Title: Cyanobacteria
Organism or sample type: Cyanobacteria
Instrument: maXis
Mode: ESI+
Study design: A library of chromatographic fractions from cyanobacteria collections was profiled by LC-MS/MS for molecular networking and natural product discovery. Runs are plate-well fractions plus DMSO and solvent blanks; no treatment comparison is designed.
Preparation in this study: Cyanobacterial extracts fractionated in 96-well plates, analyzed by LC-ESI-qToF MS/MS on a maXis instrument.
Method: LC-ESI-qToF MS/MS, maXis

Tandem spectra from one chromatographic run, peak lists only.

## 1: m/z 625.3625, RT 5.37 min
<peaks>
107.970, 30
249.179, 31
272.154, 28
278.222, 32
312.257, 31
318.242, 41
336.247, 54
392.192, 30
451.503, 27
454.558, 34
489.841, 30
497.322, 35
572.586, 26
623.304, 100
</peaks>

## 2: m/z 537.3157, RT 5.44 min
<peaks>
95.086, 35
170.087, 29
192.089, 29
302.054, 35
303.072, 31
317.171, 29
362.075, 100
362.103, 55
425.218, 42
458.212, 42
482.236, 32
485.160, 30
518.234, 61
520.229, 39
</peaks>

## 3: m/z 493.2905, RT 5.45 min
<peaks>
135.077, 79
155.066, 100
241.102, 81
253.213, 86
288.929, 72
301.166, 79
329.957, 72
362.920, 72
369.929, 86
413.279, 81
424.175, 84
439.268, 90
453.433, 90
491.052, 82
</peaks>

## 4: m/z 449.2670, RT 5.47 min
<peaks>
111.041, 64
145.098, 64
156.089, 61
188.066, 76
221.046, 67
235.132, 61
261.285, 79
317.228, 62
368.652, 85
377.196, 68
383.277, 71
390.019, 100
391.164, 62
401.156, 61
</peaks>

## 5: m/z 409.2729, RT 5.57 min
<peaks>
169.045, 14
195.137, 14
254.126, 14
255.126, 14
277.170, 13
281.137, 100
282.136, 17
371.161, 20
371.850, 16
387.202, 16
393.267, 18
406.265, 17
407.183, 28
407.275, 43
</peaks>

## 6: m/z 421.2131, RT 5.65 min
<peaks>
113.095, 92
146.983, 87
151.116, 80
179.143, 93
288.924, 100
299.066, 89
339.119, 90
347.396, 95
348.681, 82
365.137, 85
375.053, 98
390.252, 90
399.190, 89
418.272, 90
</peaks>

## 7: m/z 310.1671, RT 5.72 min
<peaks>
109.101, 79
135.107, 81
137.092, 81
161.101, 82
183.134, 88
206.042, 77
237.117, 100
237.186, 82
248.965, 81
251.123, 79
253.138, 91
269.134, 93
270.085, 84
278.131, 89
</peaks>

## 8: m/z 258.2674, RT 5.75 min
<peaks>
123.049, 28
137.082, 28
179.983, 28
184.940, 33
197.975, 31
202.098, 33
207.174, 50
223.104, 29
238.175, 34
238.765, 28
253.231, 31
256.165, 42
256.267, 68
256.301, 100
</peaks>

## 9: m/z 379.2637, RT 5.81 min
<peaks>
116.909, 44
163.073, 44
264.904, 46
272.929, 44
303.236, 49
311.186, 45
315.186, 48
331.264, 65
339.150, 45
348.697, 51
351.684, 51
357.229, 55
377.171, 71
377.211, 100
</peaks>

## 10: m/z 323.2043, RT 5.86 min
<peaks>
135.086, 36
160.129, 40
171.036, 38
191.180, 33
221.917, 33
226.998, 38
260.132, 35
274.124, 41
282.130, 39
283.257, 35
304.231, 35
306.247, 35
309.912, 43
321.239, 100
</peaks>

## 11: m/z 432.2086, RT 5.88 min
<peaks>
226.953, 71
228.100, 56
316.159, 57
323.222, 58
363.182, 71
367.206, 56
372.035, 67
380.361, 69
385.150, 60
387.266, 60
387.387, 65
390.405, 67
396.251, 100
397.257, 64
</peaks>

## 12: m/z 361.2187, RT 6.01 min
<peaks>
107.051, 71
151.112, 52
156.136, 62
211.098, 53
226.952, 100
228.196, 52
247.136, 56
300.923, 58
305.103, 62
311.708, 49
337.133, 51
339.124, 53
341.194, 53
359.226, 53
</peaks>

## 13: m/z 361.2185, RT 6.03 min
<peaks>
156.146, 48
158.962, 75
196.974, 39
226.950, 54
266.251, 48
276.062, 45
276.919, 40
282.152, 57
317.657, 43
318.772, 46
340.672, 58
358.235, 42
359.219, 100
359.377, 55
</peaks>

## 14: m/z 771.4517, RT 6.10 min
<peaks>
151.114, 88
158.961, 100
160.133, 68
257.225, 68
324.901, 92
454.760, 75
467.293, 83
469.323, 78
498.276, 83
498.907, 95
647.380, 78
649.118, 80
653.349, 73
690.949, 83
</peaks>

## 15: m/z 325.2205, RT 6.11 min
<peaks>
153.090, 65
191.133, 62
228.093, 73
233.089, 73
248.187, 59
258.260, 59
279.135, 71
286.276, 57
286.315, 83
287.186, 57
298.213, 60
313.661, 63
323.140, 79
323.211, 100
</peaks>

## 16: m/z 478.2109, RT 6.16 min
<peaks>
101.061, 78
274.961, 75
277.227, 81
279.325, 100
301.139, 80
319.134, 75
320.123, 80
329.188, 81
336.125, 75
360.843, 83
373.183, 81
399.195, 95
399.225, 95
441.265, 78
</peaks>

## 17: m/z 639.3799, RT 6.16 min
<peaks>
230.931, 41
235.129, 40
265.147, 58
287.152, 100
290.168, 51
301.146, 40
333.245, 41
361.216, 40
370.929, 40
385.997, 60
395.229, 47
568.151, 48
626.771, 50
634.477, 42
</peaks>

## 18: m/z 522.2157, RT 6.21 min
<peaks>
147.083, 64
199.007, 65
222.065, 78
225.988, 68
226.959, 61
241.109, 59
314.864, 80
337.206, 71
399.123, 81
451.664, 72
461.538, 59
519.284, 65
520.246, 100
520.346, 87
</peaks>

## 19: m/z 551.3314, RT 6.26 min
<peaks>
199.095, 63
245.064, 77
287.152, 79
303.143, 100
311.149, 68
312.112, 69
437.106, 67
457.893, 61
483.250, 64
489.016, 67
499.244, 67
511.201, 71
531.247, 69
549.572, 61
</peaks>

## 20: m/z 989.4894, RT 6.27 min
<peaks>
192.102, 2
444.227, 1
446.227, 1
448.303, 1
470.285, 1
504.249, 32
505.250, 9
506.263, 100
507.117, 1
507.265, 32
508.262, 39
509.264, 7
510.268, 1
</peaks>

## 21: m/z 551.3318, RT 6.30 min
<peaks>
175.051, 53
199.094, 59
288.925, 74
321.131, 58
326.841, 53
344.894, 67
375.161, 62
376.755, 54
379.208, 64
401.185, 56
426.219, 100
446.205, 55
509.991, 58
521.223, 58
</peaks>

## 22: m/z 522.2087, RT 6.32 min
<peaks>
100.063, 9
137.017, 9
157.067, 9
157.095, 8
161.099, 8
230.127, 8
277.120, 9
322.256, 10
466.223, 8
476.745, 8
490.677, 9
503.054, 8
516.308, 8
520.222, 100
</peaks>

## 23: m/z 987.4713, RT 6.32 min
<peaks>
406.966, 2
412.130, 2
444.230, 2
446.229, 3
448.303, 2
470.288, 2
503.983, 2
504.248, 100
505.251, 27
506.260, 87
507.264, 32
508.262, 32
509.260, 6
510.256, 2
</peaks>

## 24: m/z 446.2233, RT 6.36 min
<peaks>
272.719, 40
326.287, 41
375.248, 63
376.250, 100
443.345, 61
</peaks>

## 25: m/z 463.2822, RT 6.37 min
<peaks>
213.091, 56
230.151, 61
277.203, 62
351.053, 58
364.195, 61
377.187, 83
395.838, 57
400.229, 60
419.180, 69
420.180, 100
434.248, 63
435.227, 56
446.207, 57
456.932, 68
</peaks>

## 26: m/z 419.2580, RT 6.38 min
<peaks>
142.057, 57
165.081, 71
167.030, 54
178.098, 67
181.058, 71
217.028, 59
229.122, 60
244.930, 62
260.716, 66
352.849, 63
365.122, 63
370.117, 60
386.118, 59
392.229, 100
</peaks>

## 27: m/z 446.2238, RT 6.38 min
<peaks>
375.238, 100
</peaks>

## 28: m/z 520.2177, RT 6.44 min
<peaks>
109.114, 100
165.005, 78
186.103, 78
211.092, 81
255.104, 81
317.164, 86
339.207, 87
375.242, 76
413.861, 97
461.234, 76
462.201, 79
478.220, 98
489.488, 79
495.242, 81
</peaks>

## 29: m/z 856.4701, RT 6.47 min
<peaks>
156.136, 2
375.251, 13
376.252, 3
426.268, 3
444.224, 11
445.234, 2
446.227, 7
504.247, 100
505.251, 36
506.245, 39
507.253, 8
508.256, 5
520.238, 3
523.236, 2
</peaks>

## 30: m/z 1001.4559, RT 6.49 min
<peaks>
444.225, 5
446.226, 1
500.258, 1
504.249, 100
505.252, 33
506.249, 31
507.251, 7
508.255, 2
520.243, 92
521.247, 24
522.242, 28
523.243, 10
524.246, 1
</peaks>

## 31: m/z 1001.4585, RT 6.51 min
<peaks>
444.226, 6
445.227, 1
446.226, 2
500.261, 1
504.250, 100
505.252, 24
506.250, 33
507.256, 6
508.258, 3
520.244, 88
521.247, 19
522.241, 29
523.244, 7
524.249, 1
</peaks>

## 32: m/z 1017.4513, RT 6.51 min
<peaks>
468.353, 1
504.249, 1
520.244, 100
521.246, 30
522.242, 40
522.958, 1
523.245, 13
524.248, 4
536.219, 3
536.271, 1
538.220, 1
</peaks>

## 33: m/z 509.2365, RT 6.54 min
<peaks>
148.075, 2
164.107, 2
192.104, 2
210.113, 1
408.252, 2
426.257, 3
446.224, 7
447.233, 4
448.306, 1
504.249, 31
505.252, 19
506.250, 100
507.254, 38
507.326, 11
</peaks>

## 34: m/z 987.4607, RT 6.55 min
<peaks>
329.195, 4
408.259, 3
442.930, 3
444.228, 8
478.851, 3
504.247, 100
504.497, 3
505.252, 32
506.245, 45
507.250, 11
508.256, 14
509.954, 3
520.247, 6
521.254, 4
</peaks>

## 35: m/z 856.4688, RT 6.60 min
<peaks>
201.076, 6
243.926, 5
375.251, 10
426.186, 6
446.224, 8
463.019, 6
504.250, 100
504.345, 5
505.253, 26
506.249, 29
507.250, 25
520.236, 7
581.151, 6
736.028, 6
</peaks>

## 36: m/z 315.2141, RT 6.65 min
<peaks>
143.981, 41
152.947, 40
184.987, 39
198.062, 42
213.115, 38
223.203, 38
231.108, 53
237.127, 70
238.228, 38
245.267, 38
258.158, 43
259.214, 46
260.748, 40
313.215, 100
</peaks>

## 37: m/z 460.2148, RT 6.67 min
<peaks>
146.069, 42
147.067, 6
217.102, 4
219.086, 4
225.158, 4
277.200, 6
299.239, 4
337.156, 100
338.160, 37
339.162, 7
381.223, 4
414.163, 4
449.261, 5
457.295, 4
</peaks>

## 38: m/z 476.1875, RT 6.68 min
<peaks>
162.044, 60
163.040, 8
164.036, 9
303.669, 10
315.218, 8
341.142, 8
353.130, 100
354.135, 38
355.125, 24
360.880, 9
368.954, 9
437.535, 8
473.342, 19
474.349, 25
</peaks>

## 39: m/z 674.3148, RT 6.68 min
<peaks>
162.020, 40
165.025, 41
268.130, 36
309.166, 36
362.173, 47
375.250, 49
389.128, 37
408.155, 100
446.243, 49
447.255, 40
525.137, 40
538.040, 35
571.344, 36
628.360, 48
</peaks>

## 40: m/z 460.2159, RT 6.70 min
<peaks>
146.069, 83
147.071, 15
173.177, 7
197.939, 8
199.994, 6
219.095, 8
337.158, 100
338.159, 25
339.168, 14
344.159, 6
359.697, 7
379.158, 6
384.685, 6
388.712, 7
</peaks>

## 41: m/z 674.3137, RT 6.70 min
<peaks>
194.083, 23
219.092, 25
267.132, 40
289.168, 23
336.928, 24
341.267, 27
352.128, 25
362.167, 54
382.276, 23
390.267, 30
408.157, 100
446.248, 40
455.814, 24
628.350, 42
</peaks>

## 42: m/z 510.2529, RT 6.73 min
<peaks>
113.062, 6
141.025, 6
182.922, 5
192.102, 12
226.950, 5
228.138, 5
241.142, 6
362.162, 5
434.178, 5
435.198, 5
507.252, 45
507.315, 5
508.275, 100
508.572, 5
</peaks>

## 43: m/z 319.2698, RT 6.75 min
<peaks>
107.070, 9
133.084, 29
134.095, 7
149.025, 7
151.096, 100
152.096, 11
153.100, 8
169.192, 18
203.181, 9
213.228, 7
233.064, 7
278.012, 8
285.179, 7
317.211, 7
</peaks>

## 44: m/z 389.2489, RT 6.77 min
<peaks>
73.021, 95
113.133, 92
116.052, 81
131.050, 79
139.070, 76
181.042, 89
262.915, 85
265.909, 82
274.153, 100
284.934, 89
331.347, 84
363.910, 87
365.879, 89
385.106, 81
</peaks>

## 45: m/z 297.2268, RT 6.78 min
<peaks>
158.963, 82
170.017, 47
204.024, 54
229.080, 42
231.055, 47
250.947, 57
253.244, 43
258.276, 100
262.974, 50
263.245, 48
265.157, 46
281.050, 45
289.944, 46
295.316, 46
</peaks>

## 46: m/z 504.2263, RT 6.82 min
<peaks>
148.082, 89
225.103, 60
290.215, 97
365.137, 55
396.098, 86
408.240, 93
416.184, 62
418.758, 67
433.684, 63
444.226, 100
445.223, 59
446.217, 57
469.239, 82
481.703, 57
</peaks>

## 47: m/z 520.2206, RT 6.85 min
<peaks>
166.047, 13
167.028, 12
234.111, 13
235.123, 15
303.162, 13
322.281, 13
329.148, 12
363.049, 12
379.324, 12
408.251, 13
446.211, 23
477.224, 14
490.259, 12
518.262, 100
</peaks>

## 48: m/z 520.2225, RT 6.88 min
<peaks>
135.056, 5
165.056, 5
253.089, 5
374.214, 4
396.040, 4
412.219, 4
426.725, 5
444.219, 5
481.357, 6
498.507, 8
507.353, 4
517.365, 5
518.265, 100
518.366, 9
</peaks>

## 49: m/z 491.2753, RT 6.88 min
<peaks>
170.051, 49
185.133, 47
194.124, 38
220.077, 39
241.105, 37
270.312, 42
281.144, 36
288.920, 100
390.169, 36
448.160, 36
450.168, 36
451.719, 38
453.048, 41
488.370, 49
</peaks>

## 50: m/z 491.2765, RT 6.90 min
<peaks>
163.105, 37
169.046, 35
220.931, 35
226.948, 37
234.879, 45
288.921, 100
335.851, 36
356.904, 61
367.154, 40
420.903, 37
423.237, 38
432.856, 36
455.164, 39
472.034, 44
</peaks>

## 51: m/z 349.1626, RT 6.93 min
<peaks>
104.947, 59
127.979, 49
215.107, 70
220.937, 52
235.204, 49
247.229, 61
284.169, 53
292.124, 53
303.104, 63
309.195, 57
315.150, 57
326.791, 63
346.267, 52
347.172, 100
</peaks>

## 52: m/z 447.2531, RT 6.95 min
<peaks>
147.114, 80
204.949, 100
226.950, 85
242.926, 80
255.218, 93
269.223, 91
280.740, 82
295.199, 85
318.867, 85
350.193, 85
367.267, 82
384.150, 80
386.392, 94
443.747, 83
</peaks>

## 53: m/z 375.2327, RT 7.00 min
<peaks>
116.052, 51
265.007, 60
270.131, 53
285.182, 66
288.913, 100
290.897, 53
307.265, 57
311.266, 55
316.161, 55
329.238, 56
333.219, 64
334.230, 51
340.712, 56
355.313, 79
</peaks>

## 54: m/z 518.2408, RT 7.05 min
<peaks>
156.990, 81
183.987, 100
213.048, 75
219.116, 95
249.163, 75
259.910, 73
278.042, 76
299.132, 75
337.250, 78
385.013, 80
408.873, 81
434.128, 88
452.790, 78
469.810, 97
</peaks>

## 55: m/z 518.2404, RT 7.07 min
<peaks>
140.143, 89
227.961, 71
254.973, 71
279.195, 73
289.203, 100
310.921, 71
320.226, 81
355.208, 77
391.030, 74
417.675, 76
459.261, 100
479.169, 81
480.481, 87
507.487, 89
</peaks>

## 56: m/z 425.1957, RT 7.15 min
<peaks>
140.143, 43
164.011, 61
166.840, 47
183.070, 44
288.919, 66
297.094, 47
311.254, 92
331.187, 45
356.943, 45
357.243, 76
359.217, 54
365.196, 100
366.206, 47
383.202, 49
</peaks>

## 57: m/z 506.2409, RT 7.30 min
<peaks>
148.079, 44
160.075, 44
188.071, 51
192.100, 49
221.153, 43
223.197, 40
279.159, 42
288.926, 52
364.921, 42
409.388, 41
440.041, 44
452.388, 41
504.250, 100
504.311, 81
</peaks>

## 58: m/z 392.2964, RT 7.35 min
<peaks>
150.088, 10
164.107, 14
192.137, 16
220.167, 23
221.176, 100
222.180, 27
236.163, 20
250.176, 40
251.175, 16
276.195, 11
290.208, 29
374.301, 55
375.306, 15
376.320, 11
</peaks>

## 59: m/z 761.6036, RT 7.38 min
<peaks>
79.995, 8
155.009, 8
158.964, 8
164.112, 9
178.121, 12
184.232, 7
221.179, 28
243.137, 7
347.320, 9
374.304, 9
389.262, 10
390.266, 12
392.312, 100
393.316, 24
</peaks>

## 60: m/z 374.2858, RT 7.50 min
<peaks>
197.038, 98
207.981, 91
234.108, 98
247.000, 100
278.936, 83
313.080, 91
316.108, 89
326.838, 98
343.893, 89
350.889, 78
353.410, 87
372.019, 96
372.168, 57
</peaks>

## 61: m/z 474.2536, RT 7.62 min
<peaks>
123.016, 69
141.091, 61
156.134, 61
158.024, 65
165.094, 64
186.090, 63
278.095, 60
343.192, 63
364.115, 64
365.193, 100
371.447, 73
418.204, 71
430.214, 75
447.208, 63
</peaks>

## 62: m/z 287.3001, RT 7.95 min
<peaks>
128.974, 91
150.994, 66
158.142, 71
159.082, 68
165.122, 75
220.934, 93
221.067, 72
236.144, 100
246.163, 74
248.175, 72
251.146, 66
258.837, 74
266.162, 84
268.300, 66
</peaks>

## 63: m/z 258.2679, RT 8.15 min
<peaks>
95.088, 96
110.014, 91
143.005, 74
168.983, 85
169.198, 100
172.076, 78
177.162, 72
184.916, 83
186.810, 76
197.030, 72
219.133, 85
229.192, 72
233.876, 72
242.027, 96
</peaks>

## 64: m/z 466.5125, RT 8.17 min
<peaks>
107.049, 53
218.220, 52
219.092, 52
238.934, 59
262.923, 61
264.927, 78
270.313, 63
329.816, 52
353.261, 100
379.265, 54
396.876, 56
401.245, 58
423.946, 62
461.781, 56
</peaks>

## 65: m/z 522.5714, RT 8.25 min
<peaks>
137.076, 67
156.052, 73
226.954, 77
235.132, 66
251.118, 64
270.320, 94
311.238, 79
333.263, 74
387.810, 93
453.184, 86
462.259, 100
485.376, 79
489.299, 64
507.519, 84
</peaks>

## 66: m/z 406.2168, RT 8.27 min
<peaks>
131.085, 52
135.003, 50
200.952, 50
261.263, 100
269.975, 78
305.113, 48
326.950, 62
362.212, 69
381.029, 49
384.689, 59
385.228, 58
391.739, 48
398.854, 51
400.063, 50
</peaks>

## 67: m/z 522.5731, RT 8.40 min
<peaks>
133.088, 72
197.052, 66
270.334, 81
289.118, 100
312.664, 69
387.073, 73
419.190, 82
425.977, 66
472.181, 79
480.782, 66
497.148, 66
507.510, 72
519.324, 72
520.222, 66
</peaks>

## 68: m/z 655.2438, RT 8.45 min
<peaks>
243.938, 14
256.052, 10
278.145, 9
308.239, 9
338.830, 10
339.290, 100
339.344, 13
340.294, 36
381.323, 9
489.202, 10
494.578, 9
554.290, 9
609.252, 13
637.268, 15
</peaks>

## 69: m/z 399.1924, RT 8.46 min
<peaks>
113.072, 83
144.885, 92
243.932, 100
258.904, 98
284.877, 75
290.165, 73
297.204, 83
299.225, 77
300.234, 73
332.177, 85
340.202, 79
348.106, 83
364.351, 94
373.336, 92
</peaks>

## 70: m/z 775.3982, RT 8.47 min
<peaks>
181.128, 7
183.854, 7
226.959, 8
339.280, 6
350.912, 7
399.210, 100
399.377, 8
400.215, 33
401.212, 24
448.839, 7
542.879, 7
555.261, 7
567.900, 8
735.743, 6
</peaks>

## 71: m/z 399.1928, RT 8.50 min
<peaks>
156.139, 80
157.053, 63
193.850, 65
243.069, 64
285.778, 77
289.108, 63
295.150, 60
357.146, 100
358.148, 72
363.307, 64
364.350, 87
382.362, 68
397.337, 73
397.400, 87
</peaks>

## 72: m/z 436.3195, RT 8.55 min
<peaks>
139.012, 20
158.959, 20
187.148, 16
195.149, 20
216.068, 18
242.214, 20
243.221, 18
270.243, 100
283.019, 16
339.290, 34
343.329, 17
350.891, 27
365.157, 18
371.156, 25
</peaks>

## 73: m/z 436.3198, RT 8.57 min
<peaks>
149.066, 13
193.083, 12
214.182, 35
216.932, 16
270.243, 100
271.245, 13
313.200, 14
325.260, 12
331.293, 15
338.999, 14
373.991, 13
388.343, 17
395.241, 16
433.299, 13
</peaks>

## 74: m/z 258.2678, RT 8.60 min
<peaks>
109.103, 83
114.067, 81
119.084, 87
142.965, 79
172.998, 79
197.910, 87
199.130, 87
210.141, 77
224.033, 94
226.156, 100
238.144, 83
240.265, 92
256.262, 92
256.306, 87
</peaks>

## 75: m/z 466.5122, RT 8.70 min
<peaks>
102.100, 79
164.045, 90
178.114, 73
226.950, 81
242.287, 100
270.315, 87
304.112, 100
332.939, 77
369.122, 94
383.175, 79
407.259, 79
440.859, 92
451.388, 77
464.210, 85
</peaks>

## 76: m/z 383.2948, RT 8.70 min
<peaks>
175.144, 48
206.042, 43
249.813, 51
254.195, 48
262.980, 46
280.247, 47
295.196, 71
296.207, 51
301.156, 51
304.105, 44
330.116, 43
331.214, 100
360.240, 46
364.727, 52
</peaks>

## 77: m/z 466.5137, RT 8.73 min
<peaks>
109.102, 98
125.040, 79
143.084, 83
185.927, 87
236.137, 72
242.281, 79
271.156, 75
285.021, 94
287.142, 70
355.238, 81
451.440, 100
463.777, 75
</peaks>

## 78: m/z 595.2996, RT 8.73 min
<peaks>
279.165, 45
423.254, 49
449.243, 41
465.229, 41
522.300, 41
523.302, 50
547.349, 46
564.332, 51
566.298, 44
567.296, 100
568.323, 91
569.414, 44
578.324, 69
593.312, 60
</peaks>

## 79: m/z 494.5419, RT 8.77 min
<peaks>
90.978, 36
140.122, 40
158.964, 39
219.107, 36
226.951, 100
237.077, 35
270.314, 53
288.924, 83
362.926, 56
371.156, 39
421.275, 44
428.750, 37
457.217, 35
492.548, 52
</peaks>

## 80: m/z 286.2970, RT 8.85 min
<peaks>
95.971, 2
102.924, 3
144.098, 2
158.154, 3
171.943, 2
213.231, 3
214.209, 2
216.891, 2
220.024, 2
224.877, 2
228.238, 3
245.878, 2
268.303, 3
284.295, 100
</peaks>

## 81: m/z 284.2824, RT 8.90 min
<peaks>
90.083, 74
118.906, 79
150.813, 95
164.155, 69
169.201, 81
171.104, 100
181.161, 69
210.223, 95
247.016, 71
250.973, 88
251.194, 67
259.997, 72
265.137, 71
268.293, 71
</peaks>

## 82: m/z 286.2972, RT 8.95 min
<peaks>
90.974, 6
97.097, 6
121.106, 6
178.790, 7
185.117, 7
220.932, 6
228.133, 6
228.894, 7
228.972, 7
233.895, 6
243.895, 6
245.888, 7
257.142, 6
284.295, 100
</peaks>

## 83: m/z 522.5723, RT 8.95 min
<peaks>
320.872, 100
349.262, 42
386.189, 34
389.175, 35
389.863, 36
414.270, 43
455.220, 44
464.519, 38
484.258, 40
490.277, 42
519.357, 47
520.579, 37
</peaks>

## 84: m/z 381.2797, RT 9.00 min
<peaks>
127.069, 65
136.055, 77
174.939, 77
249.091, 100
254.053, 69
278.265, 75
298.681, 66
313.168, 63
321.168, 66
350.222, 74
371.087, 98
378.291, 80
378.345, 77
379.294, 69
</peaks>

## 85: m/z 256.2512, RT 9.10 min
<peaks>
95.086, 75
137.092, 82
155.848, 87
166.969, 87
178.986, 65
191.020, 73
211.196, 67
215.948, 93
231.990, 73
233.904, 75
235.242, 100
237.187, 80
</peaks>

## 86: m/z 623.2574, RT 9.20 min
<peaks>
226.949, 33
420.888, 34
451.194, 35
459.208, 52
501.218, 60
503.247, 46
535.275, 42
545.253, 90
547.253, 43
555.865, 36
564.278, 38
591.246, 44
606.273, 45
621.431, 100
</peaks>

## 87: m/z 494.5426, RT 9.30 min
<peaks>
180.106, 39
183.178, 44
198.149, 37
224.915, 39
226.952, 70
270.318, 100
288.925, 88
356.905, 64
362.924, 48
371.029, 43
489.800, 42
491.370, 40
492.204, 42
492.556, 100
</peaks>

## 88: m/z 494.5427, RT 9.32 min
<peaks>
220.932, 100
226.950, 61
242.287, 53
270.308, 54
284.014, 45
288.925, 66
296.720, 56
384.302, 41
423.246, 44
428.017, 48
474.107, 46
475.421, 47
488.665, 42
492.551, 49
</peaks>

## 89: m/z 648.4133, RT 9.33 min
<peaks>
184.105, 74
226.948, 100
233.107, 63
259.920, 79
267.179, 69
276.862, 64
278.205, 61
284.843, 69
299.160, 67
330.160, 73
362.920, 97
616.332, 64
645.493, 60
646.276, 94
</peaks>

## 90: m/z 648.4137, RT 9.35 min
<peaks>
149.032, 49
226.948, 100
227.956, 52
238.145, 53
308.886, 53
341.381, 60
421.247, 49
511.113, 47
515.911, 58
522.297, 47
611.421, 47
636.832, 56
645.403, 56
646.270, 47
</peaks>

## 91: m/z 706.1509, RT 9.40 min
<peaks>
133.090, 32
226.949, 100
294.943, 28
355.098, 29
362.928, 65
430.917, 89
463.249, 40
466.530, 43
493.258, 29
498.895, 28
618.303, 29
646.155, 39
666.199, 43
673.947, 34
</peaks>
